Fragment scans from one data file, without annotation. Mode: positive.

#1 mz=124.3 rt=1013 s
94.8 100
82.8 87
69.9 62
95.9 51
100.9 27
81.8 23
105.9 19
97.0 17
80.9 17
107.0 10
83.9 6
112.5 3
79.9 3

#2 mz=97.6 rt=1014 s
55.8 100
67.8 74
68.8 15
56.7 11
69.9 9
54.8 9

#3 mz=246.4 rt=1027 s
217.0 100
228.0 95
227.0 44
120.0 43
185.9 42
218.1 39
229.0 31
181.1 23
203.9 19
202.1 17
200.1 16
219.1 14
148.0 14
236.4 14
147.0 12
156.0 12
185.1 11
171.0 10
129.1 10
203.0 9
201.1 9
204.9 6

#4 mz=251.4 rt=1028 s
223.1 100
234.0 85
233.0 62
136.0 56
190.9 54
165.9 47
96.8 34
232.1 31
109.9 22
222.0 21
205.0 18
241.8 14
178.2 13
206.1 13
206.9 12
137.9 12
204.1 12
224.0 12
189.9 11
208.1 10
235.1 9
209.1 8

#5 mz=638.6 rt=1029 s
620.3 100
619.2 91
621.3 32
609.2 24
391.3 20
506.3 17
594.2 17
577.2 16
628.9 16
262.1 16
491.2 14
522.3 13
579.0 12
593.1 12
564.4 12
507.3 11
607.3 11
373.2 10
595.2 10
602.3 10
628.3 9
524.3 9

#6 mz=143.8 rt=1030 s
96.9 100
101.8 49
102.8 44
100.9 33
97.9 21
119.9 16
115.9 12
124.8 12
131.2 11
125.9 10
117.0 7
115.0 6
122.4 6
112.9 6
85.9 6
83.9 5
75.0 5
71.9 4
83.0 3
114.0 3
127.0 3

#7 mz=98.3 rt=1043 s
56.7 100
69.9 93
55.8 60
67.8 37
68.9 23
54.9 23
80.9 18
70.9 18
79.9 16
82.9 7
81.9 5

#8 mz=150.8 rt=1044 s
132.8 100
103.8 31
119.8 17
131.9 15
121.9 14
109.8 14
108.9 12
127.9 4
122.9 3

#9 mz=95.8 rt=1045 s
66.8 100
76.8 53
67.8 16
83.4 10
53.9 9
54.9 8
78.8 6
80.8 6
74.4 5
77.8 3

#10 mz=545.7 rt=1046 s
527.2 100
526.2 82
528.1 54
535.5 37
500.1 28
398.9 27
398.1 26
501.0 24
529.2 22
485.1 16
515.3 15
376.1 15
502.1 14
509.2 14
454.8 13
487.1 12
484.3 11
486.0 11
447.2 9
413.2 9
514.3 8
429.1 8

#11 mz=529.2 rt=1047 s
511.0 100
510.1 83
485.1 12
416.6 11
387.5 7
417.2 6
502.0 5

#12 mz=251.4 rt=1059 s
234.0 100
223.1 73
190.9 70
233.0 60
165.9 45
136.0 20
222.0 18
206.0 17
235.1 16
208.0 15
232.1 14
109.9 13
205.0 12
243.1 11
241.9 11
178.0 11
207.1 11
224.1 10
96.9 9
209.0 9
204.5 8
221.1 8

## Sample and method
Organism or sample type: Streptomyces coelicolor
Mass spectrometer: LTQ FT
Preparation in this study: nanoDESI-MS directly from colonies on agar; polar and non-polar extraction solvents; LTQ FT instrument.
Study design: Streptomyces coelicolor colonies on agar were analysed by nanoDESI-MS to test the effect of an actinobacterial signaling metabolite (HYM) compared with untreated controls. Colonies were sampled over several days in polar and non-polar modes.
Method: nanoDESI-MS polar
Time: day 5
Material: colony on agar
Treatment: untreated control
Project: Streptomyces coelicolor vs. bacterial signaling molecules
Repository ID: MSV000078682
